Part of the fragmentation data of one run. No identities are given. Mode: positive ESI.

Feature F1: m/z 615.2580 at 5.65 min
123.029 (18), 197.075 (13), 236.960 (13), 267.940 (15), 268.976 (14), 270.927 (15), 337.105 (100), 337.158 (16), 338.124 (31), 341.150 (21), 369.103 (17), 413.995 (18), 527.699 (14), 566.026 (14)

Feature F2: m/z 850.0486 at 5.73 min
95.009 (7), 175.988 (7), 202.928 (6), 229.934 (6), 236.963 (10), 246.924 (13), 299.929 (6), 563.974 (9), 655.972 (10), 675.992 (11), 808.003 (100), 809.003 (23), 810.001 (10), 850.044 (15)

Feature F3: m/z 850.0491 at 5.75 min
175.995 (13), 239.922 (14), 245.932 (18), 255.917 (13), 283.923 (13), 299.920 (12), 319.933 (20), 457.555 (12), 518.219 (15), 564.008 (11), 655.966 (11), 807.798 (12), 807.898 (13), 807.999 (100)

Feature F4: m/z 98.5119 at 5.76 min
79.017 (43), 79.114 (15), 87.003 (100), 90.946 (33), 97.008 (77)

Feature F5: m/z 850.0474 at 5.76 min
175.991 (8), 212.915 (9), 236.964 (9), 245.937 (11), 317.938 (7), 319.926 (8), 365.134 (7), 466.680 (7), 543.968 (8), 659.953 (9), 675.981 (18), 807.996 (100), 809.001 (19), 850.055 (12)

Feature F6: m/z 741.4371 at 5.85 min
89.059 (5), 125.055 (6), 165.021 (5), 170.055 (6), 275.095 (6), 276.146 (5), 335.029 (6), 478.492 (7), 482.134 (5), 492.244 (8), 737.469 (9), 737.516 (10), 738.432 (5), 741.441 (100)

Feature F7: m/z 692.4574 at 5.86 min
121.063 (44), 175.102 (47), 205.105 (21), 233.191 (31), 257.146 (19), 277.220 (24), 348.197 (21), 371.181 (21), 407.013 (23), 407.392 (24), 421.953 (24), 548.204 (18), 647.424 (17), 692.457 (100)

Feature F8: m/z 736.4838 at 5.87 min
111.039 (49), 146.973 (54), 147.081 (51), 233.194 (100), 248.997 (53), 279.822 (45), 324.861 (49), 354.864 (50), 367.255 (67), 375.043 (45), 410.942 (71), 419.181 (47), 568.144 (49), 680.964 (49)

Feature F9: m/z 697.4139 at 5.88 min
140.043 (8), 140.996 (5), 163.077 (6), 184.104 (4), 207.029 (3), 233.188 (4), 287.110 (4), 296.979 (6), 383.989 (4), 437.082 (3), 480.970 (3), 567.350 (5), 625.132 (5), 697.414 (100)

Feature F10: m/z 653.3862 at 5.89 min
97.063 (4), 111.043 (7), 172.970 (4), 200.098 (3), 227.089 (4), 271.156 (5), 324.086 (4), 337.105 (91), 338.109 (22), 339.108 (10), 365.139 (4), 469.100 (4), 650.465 (4), 653.387 (100)

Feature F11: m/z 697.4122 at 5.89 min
173.017 (8), 179.096 (11), 197.953 (9), 228.134 (7), 231.055 (9), 240.836 (8), 244.881 (9), 251.002 (7), 347.195 (8), 398.268 (8), 625.093 (11), 630.989 (9), 649.444 (7), 697.411 (100)

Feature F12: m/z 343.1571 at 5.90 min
81.069 (11), 105.032 (79), 106.035 (14), 111.042 (12), 117.035 (11), 149.012 (19), 163.074 (100), 164.078 (18), 165.020 (10), 203.106 (11), 212.136 (11), 241.114 (13), 279.231 (12), 303.038 (13)

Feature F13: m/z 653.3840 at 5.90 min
131.089 (3), 211.009 (4), 255.119 (4), 268.987 (4), 336.121 (4), 337.105 (91), 338.104 (15), 339.107 (3), 343.177 (4), 352.983 (4), 357.154 (5), 465.975 (4), 650.432 (7), 653.386 (100)

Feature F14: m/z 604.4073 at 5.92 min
89.060 (22), 123.008 (17), 133.084 (36), 208.926 (20), 214.965 (20), 215.942 (18), 277.224 (33), 293.173 (16), 336.107 (16), 366.869 (16), 374.941 (17), 482.200 (18), 559.381 (20), 604.410 (100)

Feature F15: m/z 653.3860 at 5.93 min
129.985 (11), 149.130 (11), 153.934 (9), 170.059 (9), 205.171 (12), 240.876 (9), 332.131 (9), 335.908 (9), 337.103 (100), 338.111 (22), 341.837 (9), 484.148 (9), 561.419 (10), 653.388 (68)

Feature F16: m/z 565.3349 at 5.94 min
90.065 (4), 101.060 (5), 144.976 (5), 223.900 (6), 240.888 (6), 245.192 (5), 266.055 (6), 314.202 (4), 337.106 (11), 388.156 (7), 432.484 (7), 479.420 (5), 507.493 (8), 565.337 (100)

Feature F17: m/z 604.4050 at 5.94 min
121.066 (28), 135.078 (30), 135.116 (31), 246.925 (39), 253.143 (26), 277.219 (34), 322.858 (26), 337.109 (43), 338.111 (31), 343.076 (47), 356.760 (26), 447.260 (36), 560.388 (26), 604.404 (100)

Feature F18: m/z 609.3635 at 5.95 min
115.967 (9), 120.921 (11), 129.066 (11), 140.046 (11), 212.111 (9), 213.047 (12), 247.051 (13), 267.119 (12), 272.966 (13), 299.133 (12), 340.875 (9), 483.947 (10), 606.424 (9), 609.357 (100)

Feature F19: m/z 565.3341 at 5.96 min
140.899 (6), 140.976 (4), 172.874 (4), 191.072 (5), 195.983 (5), 216.066 (5), 251.107 (4), 254.051 (4), 279.238 (4), 302.098 (5), 365.139 (5), 454.948 (4), 562.401 (6), 565.333 (100)

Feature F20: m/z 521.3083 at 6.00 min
123.075 (8), 170.052 (7), 235.063 (11), 258.090 (7), 265.106 (7), 279.120 (6), 291.964 (12), 337.109 (14), 357.963 (6), 365.094 (6), 432.990 (6), 473.344 (7), 495.443 (7), 521.309 (100)

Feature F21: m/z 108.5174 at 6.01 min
77.995 (21), 82.993 (5), 86.007 (16), 87.005 (100), 87.082 (11), 90.906 (24), 96.011 (45), 99.946 (13), 106.028 (16)

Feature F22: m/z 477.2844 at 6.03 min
141.052 (9), 196.871 (7), 197.061 (7), 207.017 (7), 208.947 (8), 209.113 (7), 217.021 (11), 293.861 (11), 304.921 (8), 347.061 (8), 399.159 (8), 406.197 (8), 451.031 (7), 477.277 (100)

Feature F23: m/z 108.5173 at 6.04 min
87.004 (100), 88.006 (24), 95.011 (7), 96.009 (62), 97.007 (5), 105.014 (38)

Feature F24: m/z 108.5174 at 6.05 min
77.999 (36), 86.007 (22), 87.003 (93), 88.003 (51), 95.985 (20), 96.010 (100), 105.013 (19), 105.037 (14)

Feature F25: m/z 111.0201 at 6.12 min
77.998 (10), 78.999 (18), 83.998 (8), 87.004 (48), 88.003 (82), 88.024 (10), 89.000 (16), 93.001 (8), 96.009 (16), 97.009 (100), 97.117 (9), 100.013 (11), 106.015 (48), 107.013 (31)

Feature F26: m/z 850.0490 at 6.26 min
165.048 (8), 175.989 (10), 176.958 (9), 216.950 (8), 228.915 (8), 334.290 (8), 471.962 (16), 521.486 (9), 655.974 (9), 675.979 (18), 688.096 (9), 808.002 (100), 809.013 (34), 850.038 (8)

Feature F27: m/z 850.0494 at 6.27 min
212.917 (13), 228.907 (4), 247.009 (7), 249.042 (6), 299.924 (5), 299.943 (5), 306.797 (5), 319.935 (6), 435.195 (5), 572.694 (4), 667.505 (6), 675.975 (8), 808.003 (100), 809.023 (16)

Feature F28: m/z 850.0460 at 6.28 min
175.990 (10), 181.084 (7), 212.912 (9), 226.995 (7), 227.934 (14), 243.944 (9), 245.952 (15), 248.918 (8), 431.944 (9), 543.955 (9), 591.966 (7), 675.984 (12), 808.001 (100), 809.006 (9)

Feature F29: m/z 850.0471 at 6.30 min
165.944 (7), 183.951 (13), 228.909 (20), 230.145 (5), 245.947 (10), 299.928 (8), 317.941 (6), 431.947 (6), 451.951 (5), 563.974 (6), 675.979 (23), 808.000 (100), 809.006 (35), 850.045 (9)

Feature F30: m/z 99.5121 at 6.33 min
78.998 (35), 79.022 (15), 87.003 (12), 88.006 (44), 88.999 (8), 92.951 (12), 96.007 (12), 97.010 (100), 98.006 (6)

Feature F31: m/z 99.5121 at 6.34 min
77.996 (14), 87.003 (50), 88.004 (52), 88.021 (8), 89.000 (11), 96.009 (47), 97.009 (100), 98.010 (7)

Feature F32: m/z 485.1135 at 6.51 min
102.967 (7), 127.067 (6), 137.062 (8), 225.067 (6), 227.044 (20), 289.128 (6), 300.069 (6), 301.068 (6), 309.937 (7), 318.886 (6), 321.839 (6), 410.213 (6), 424.013 (7), 485.115 (100)

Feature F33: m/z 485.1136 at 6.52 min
105.031 (13), 114.977 (8), 123.080 (9), 123.115 (7), 134.013 (7), 194.150 (9), 225.050 (6), 241.085 (7), 337.102 (7), 341.858 (6), 356.077 (9), 358.189 (9), 458.988 (6), 485.113 (100)

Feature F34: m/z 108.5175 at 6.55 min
76.018 (18), 82.996 (11), 86.006 (23), 87.003 (100), 95.864 (26), 96.006 (41), 97.002 (17), 100.015 (22)

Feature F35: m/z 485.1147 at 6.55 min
105.032 (9), 116.964 (10), 120.048 (11), 169.087 (10), 196.997 (13), 210.852 (10), 211.006 (10), 252.738 (9), 271.145 (13), 279.115 (10), 299.068 (10), 327.806 (10), 483.274 (10), 485.111 (100)

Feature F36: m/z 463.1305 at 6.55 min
149.059 (14), 194.997 (18), 207.035 (41), 210.034 (15), 223.063 (79), 224.068 (16), 225.044 (100), 227.021 (17), 265.021 (16), 281.051 (48), 299.055 (66), 300.060 (53), 355.071 (21), 356.069 (15)

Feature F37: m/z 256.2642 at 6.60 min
80.073 (13), 89.078 (16), 97.067 (20), 102.092 (22), 139.988 (25), 151.110 (14), 155.009 (14), 172.993 (14), 210.885 (17), 233.018 (14), 233.151 (18), 233.870 (14), 233.901 (14), 256.267 (100)

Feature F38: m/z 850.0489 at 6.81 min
188.958 (10), 194.005 (9), 215.003 (9), 227.929 (10), 228.902 (9), 246.922 (17), 423.684 (7), 451.952 (7), 675.984 (12), 696.003 (11), 757.258 (9), 808.004 (100), 809.006 (20), 850.059 (10)

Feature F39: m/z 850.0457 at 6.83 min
186.126 (9), 207.920 (9), 227.925 (6), 247.931 (8), 248.918 (5), 266.768 (6), 267.063 (6), 317.938 (13), 675.923 (8), 675.995 (13), 696.004 (8), 808.003 (100), 808.991 (11), 850.054 (12)

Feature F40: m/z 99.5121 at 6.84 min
78.997 (28), 83.995 (18), 88.003 (52), 89.002 (15), 96.007 (6), 97.010 (100), 98.008 (49)

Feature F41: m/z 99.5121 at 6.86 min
75.935 (8), 78.999 (6), 83.939 (7), 83.998 (7), 88.004 (64), 88.998 (7), 92.947 (5), 96.007 (23), 97.010 (100), 98.009 (14)

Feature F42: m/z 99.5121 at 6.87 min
78.999 (18), 87.004 (9), 88.005 (39), 89.000 (5), 92.946 (5), 96.012 (5), 97.010 (100), 97.978 (6), 98.007 (38)

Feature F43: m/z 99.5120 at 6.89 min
79.001 (5), 80.000 (3), 80.995 (5), 85.021 (5), 87.002 (6), 88.004 (49), 88.027 (4), 88.999 (7), 96.007 (4), 97.009 (100), 98.005 (13)

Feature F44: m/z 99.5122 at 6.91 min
79.001 (16), 83.997 (12), 87.005 (13), 88.005 (40), 89.002 (39), 96.980 (13), 97.010 (100), 98.006 (24)

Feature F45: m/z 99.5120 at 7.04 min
76.931 (5), 78.999 (16), 83.997 (10), 84.945 (6), 86.936 (6), 88.003 (65), 88.997 (8), 93.003 (8), 95.130 (5), 96.013 (18), 97.008 (100), 98.004 (20)

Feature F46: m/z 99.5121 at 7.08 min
76.935 (6), 83.998 (6), 87.003 (8), 88.002 (35), 89.003 (18), 93.001 (7), 97.009 (100), 98.006 (18)

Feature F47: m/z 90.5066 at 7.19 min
85.520 (16), 87.007 (17), 88.005 (100), 88.502 (12)

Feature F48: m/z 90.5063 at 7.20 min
78.999 (28), 79.018 (24), 79.999 (35), 88.006 (100), 88.021 (24)

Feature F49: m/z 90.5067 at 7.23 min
88.003 (100), 88.023 (24), 89.005 (31)

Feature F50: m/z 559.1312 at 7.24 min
135.078 (11), 179.051 (12), 180.875 (12), 209.042 (12), 223.068 (16), 225.063 (22), 256.949 (12), 320.981 (12), 326.946 (13), 356.120 (16), 403.247 (16), 427.228 (12), 465.010 (15), 559.138 (100)

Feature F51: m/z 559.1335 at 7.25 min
193.065 (4), 209.081 (4), 223.060 (6), 224.061 (4), 226.065 (4), 227.041 (3), 297.089 (4), 357.082 (4), 368.700 (4), 371.112 (4), 373.101 (7), 455.712 (4), 456.734 (3), 559.133 (100)

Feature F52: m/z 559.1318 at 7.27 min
207.030 (3), 209.021 (4), 223.057 (3), 225.063 (6), 226.040 (3), 240.944 (3), 266.998 (3), 301.055 (5), 357.075 (7), 372.108 (4), 451.958 (3), 512.779 (3), 540.293 (3), 559.130 (100)

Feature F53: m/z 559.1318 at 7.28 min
117.963 (3), 207.035 (4), 224.061 (3), 225.045 (5), 225.068 (5), 227.043 (6), 252.129 (3), 269.005 (5), 359.033 (5), 372.101 (6), 373.068 (3), 373.103 (6), 455.749 (4), 559.131 (100)

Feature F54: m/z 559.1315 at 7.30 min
80.953 (7), 207.036 (7), 223.066 (9), 225.052 (5), 282.305 (5), 303.049 (5), 322.792 (6), 338.126 (5), 358.079 (12), 367.858 (5), 376.738 (5), 440.653 (5), 458.102 (5), 559.133 (100)

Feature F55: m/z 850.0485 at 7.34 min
123.078 (7), 165.941 (8), 228.909 (12), 234.966 (8), 244.926 (15), 245.936 (11), 246.921 (10), 319.938 (7), 563.972 (7), 675.997 (7), 808.003 (100), 809.007 (26), 810.010 (9), 850.057 (14)

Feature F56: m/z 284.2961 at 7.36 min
88.073 (10), 175.075 (7), 204.860 (8), 220.915 (7), 222.869 (12), 233.903 (13), 235.901 (12), 243.901 (23), 245.881 (12), 251.912 (31), 261.903 (12), 279.908 (9), 281.902 (9), 284.295 (100)

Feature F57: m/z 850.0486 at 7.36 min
155.990 (9), 161.976 (11), 226.933 (9), 227.926 (19), 245.933 (10), 246.924 (14), 261.908 (8), 307.150 (9), 464.102 (9), 504.223 (8), 543.949 (10), 675.998 (11), 808.004 (100), 808.997 (39)

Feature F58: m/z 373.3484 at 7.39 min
77.005 (19), 95.017 (20), 117.074 (15), 147.078 (11), 149.105 (14), 184.121 (14), 232.060 (11), 253.069 (11), 295.274 (19), 313.289 (23), 331.308 (100), 331.359 (13), 332.305 (18), 350.315 (12)

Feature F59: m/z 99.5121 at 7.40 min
78.997 (23), 84.946 (4), 88.004 (84), 89.004 (4), 91.072 (6), 92.950 (4), 97.009 (100), 97.121 (6), 97.983 (3), 98.007 (13)

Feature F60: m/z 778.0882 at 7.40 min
151.005 (14), 210.014 (13), 256.976 (10), 281.055 (12), 285.011 (10), 286.030 (11), 301.062 (13), 357.069 (11), 371.110 (13), 372.109 (14), 373.115 (10), 693.994 (100), 696.020 (20), 736.050 (16)

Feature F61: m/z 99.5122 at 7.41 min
78.998 (14), 79.995 (8), 83.997 (11), 88.003 (57), 89.003 (13), 92.948 (8), 93.002 (5), 97.010 (100), 98.005 (38)

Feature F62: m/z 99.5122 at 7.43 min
78.998 (18), 83.999 (9), 88.003 (39), 93.055 (3), 97.009 (100), 97.999 (12)

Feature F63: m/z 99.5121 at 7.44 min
78.998 (14), 79.994 (6), 84.996 (8), 88.004 (73), 88.051 (5), 89.007 (8), 92.947 (6), 92.986 (8), 93.004 (5), 97.010 (100), 98.006 (10)

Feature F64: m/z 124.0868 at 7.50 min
84.936 (7), 92.946 (8), 97.955 (11), 102.957 (11), 103.955 (8), 112.955 (11), 115.966 (38), 116.958 (5), 116.971 (10), 124.085 (100)

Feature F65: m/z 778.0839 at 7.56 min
90.998 (19), 171.023 (19), 215.968 (20), 243.941 (25), 258.032 (18), 317.940 (26), 366.121 (20), 516.185 (18), 561.960 (30), 636.336 (18), 693.995 (100), 694.983 (19), 736.053 (34), 736.532 (20)

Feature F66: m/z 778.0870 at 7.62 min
126.963 (13), 153.988 (13), 272.063 (13), 349.063 (13), 355.084 (18), 365.862 (13), 449.946 (13), 476.206 (17), 561.970 (26), 693.950 (18), 693.996 (100), 695.002 (15), 736.046 (13), 737.055 (17)

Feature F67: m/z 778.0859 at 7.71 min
152.081 (15), 166.837 (15), 177.133 (15), 180.966 (12), 191.071 (16), 205.108 (12), 248.912 (12), 275.932 (12), 371.107 (13), 521.958 (15), 541.966 (22), 693.437 (15), 693.997 (100), 736.047 (24)

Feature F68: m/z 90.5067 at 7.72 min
78.999 (53), 79.996 (14), 83.995 (11), 88.004 (100), 89.002 (8)

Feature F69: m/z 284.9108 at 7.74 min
115.963 (16), 116.972 (24), 174.864 (31), 192.876 (23), 202.865 (32), 210.894 (16), 233.899 (63), 251.909 (20), 256.890 (24), 261.897 (100), 263.892 (30), 279.902 (31), 281.905 (15), 283.266 (17)

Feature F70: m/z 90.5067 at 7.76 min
78.998 (19), 79.997 (11), 88.004 (100), 89.002 (28)

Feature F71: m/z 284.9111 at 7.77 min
97.065 (14), 118.965 (12), 148.958 (17), 172.167 (15), 192.876 (18), 210.887 (25), 230.878 (27), 233.899 (21), 243.889 (17), 245.882 (16), 251.914 (13), 261.895 (100), 263.884 (16), 279.906 (23)

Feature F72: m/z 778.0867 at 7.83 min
134.059 (13), 140.043 (13), 159.988 (16), 181.085 (12), 233.981 (12), 295.897 (13), 297.927 (17), 335.943 (15), 429.958 (21), 561.982 (15), 693.985 (100), 694.035 (19), 694.984 (22), 736.036 (19)

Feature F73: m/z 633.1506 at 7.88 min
184.071 (4), 223.063 (4), 225.043 (11), 226.066 (9), 227.034 (5), 270.978 (5), 277.214 (4), 301.031 (4), 357.070 (12), 365.137 (5), 371.109 (5), 372.108 (6), 447.139 (4), 633.150 (100)

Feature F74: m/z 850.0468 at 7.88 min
155.981 (7), 227.927 (9), 232.916 (8), 244.929 (6), 245.936 (14), 246.929 (6), 299.927 (6), 543.964 (7), 675.975 (9), 676.007 (8), 808.002 (100), 809.008 (18), 809.987 (8), 850.051 (14)

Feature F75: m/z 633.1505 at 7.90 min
75.042 (5), 151.039 (3), 223.063 (8), 225.046 (13), 281.055 (5), 283.043 (4), 301.064 (4), 356.073 (5), 357.070 (6), 371.116 (4), 373.107 (7), 374.105 (5), 425.691 (4), 633.149 (100)

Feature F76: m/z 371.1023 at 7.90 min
77.005 (43), 81.067 (24), 91.057 (33), 95.018 (21), 117.073 (16), 129.073 (22), 285.014 (62), 303.029 (19), 313.286 (30), 331.300 (100), 332.299 (43), 355.067 (72), 356.076 (21), 369.197 (21)

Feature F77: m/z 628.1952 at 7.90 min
167.056 (37), 207.035 (78), 223.065 (100), 225.042 (79), 226.048 (38), 266.999 (69), 268.007 (29), 281.053 (33), 285.007 (42), 299.063 (91), 301.051 (29), 355.066 (82), 359.026 (38), 371.105 (58)

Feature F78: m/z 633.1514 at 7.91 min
207.032 (2), 209.012 (3), 223.069 (2), 225.040 (2), 226.040 (3), 285.006 (4), 300.060 (5), 355.070 (4), 356.076 (4), 357.070 (10), 372.107 (3), 373.101 (8), 374.099 (5), 633.152 (100)

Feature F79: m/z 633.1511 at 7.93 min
223.072 (3), 224.065 (3), 225.064 (2), 268.000 (2), 287.010 (3), 355.055 (3), 357.072 (6), 358.069 (4), 371.113 (2), 372.095 (3), 373.101 (5), 374.093 (2), 431.087 (2), 633.152 (100)

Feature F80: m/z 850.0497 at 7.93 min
154.999 (7), 155.984 (4), 165.943 (5), 212.912 (8), 227.927 (12), 245.934 (9), 289.943 (4), 317.934 (4), 348.970 (4), 675.970 (16), 808.002 (100), 808.998 (21), 810.007 (8), 850.051 (6)

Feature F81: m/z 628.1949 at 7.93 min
223.064 (65), 224.064 (29), 225.042 (100), 267.002 (42), 268.988 (23), 285.008 (59), 297.085 (30), 299.062 (52), 300.065 (24), 355.070 (77), 371.101 (36), 372.104 (37), 415.036 (24), 429.095 (25)

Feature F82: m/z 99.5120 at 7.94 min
78.998 (9), 83.997 (5), 88.003 (52), 88.999 (4), 91.004 (4), 93.002 (3), 96.918 (4), 97.010 (100), 97.036 (6), 97.093 (4), 98.007 (31)

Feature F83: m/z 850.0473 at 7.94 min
227.928 (9), 242.928 (5), 245.939 (5), 247.935 (6), 271.931 (4), 431.968 (5), 471.963 (5), 482.008 (5), 543.970 (6), 622.382 (5), 675.983 (12), 808.001 (100), 809.010 (26), 850.040 (9)

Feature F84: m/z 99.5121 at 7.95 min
78.997 (26), 83.997 (4), 84.945 (4), 87.939 (3), 88.004 (82), 89.000 (15), 91.988 (6), 93.057 (7), 95.077 (6), 97.010 (100), 97.953 (3), 98.006 (43)

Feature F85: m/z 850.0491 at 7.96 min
155.987 (5), 185.952 (10), 216.953 (8), 227.924 (8), 228.909 (20), 229.924 (5), 234.963 (5), 236.967 (5), 245.938 (6), 656.962 (5), 675.984 (21), 808.000 (100), 809.011 (17), 850.046 (13)

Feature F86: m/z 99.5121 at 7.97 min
78.999 (8), 79.999 (5), 88.004 (61), 88.981 (6), 89.002 (4), 96.986 (4), 97.009 (100), 98.005 (24)

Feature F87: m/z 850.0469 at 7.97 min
86.069 (3), 212.918 (6), 215.975 (3), 227.925 (7), 228.907 (4), 236.958 (8), 243.937 (6), 245.937 (14), 248.913 (4), 523.971 (5), 675.985 (10), 808.001 (100), 809.007 (18), 850.039 (14)

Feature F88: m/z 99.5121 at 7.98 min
78.998 (14), 83.995 (9), 88.004 (58), 89.002 (12), 96.012 (4), 97.009 (100), 97.116 (5), 98.007 (27)

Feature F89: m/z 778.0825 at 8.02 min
188.955 (17), 223.936 (22), 240.909 (17), 243.937 (30), 285.009 (24), 288.804 (16), 297.931 (40), 308.977 (18), 561.972 (29), 693.993 (100), 694.979 (23), 736.028 (33), 737.059 (17), 745.553 (19)

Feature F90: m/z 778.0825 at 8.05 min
207.921 (13), 216.104 (8), 243.939 (8), 244.929 (7), 250.973 (11), 255.983 (7), 281.052 (9), 299.054 (10), 312.316 (8), 382.954 (8), 450.942 (12), 693.989 (100), 736.041 (11), 737.042 (14)

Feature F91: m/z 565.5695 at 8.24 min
83.085 (5), 157.861 (6), 248.059 (6), 282.282 (87), 283.282 (27), 299.306 (23), 300.312 (10), 309.330 (22), 310.311 (100), 311.317 (28), 312.307 (6), 327.339 (29), 328.334 (8), 565.562 (55)

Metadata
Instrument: maXis
Preparation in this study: Stool extracted with ethanol/methanol, diluted 2x, injected in 50% MeOH. Bruker maXis Impact, C18 reversed-phase UHPLC, positive-mode LC-MS/MS.
Sample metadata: run type: pooled QC
Project: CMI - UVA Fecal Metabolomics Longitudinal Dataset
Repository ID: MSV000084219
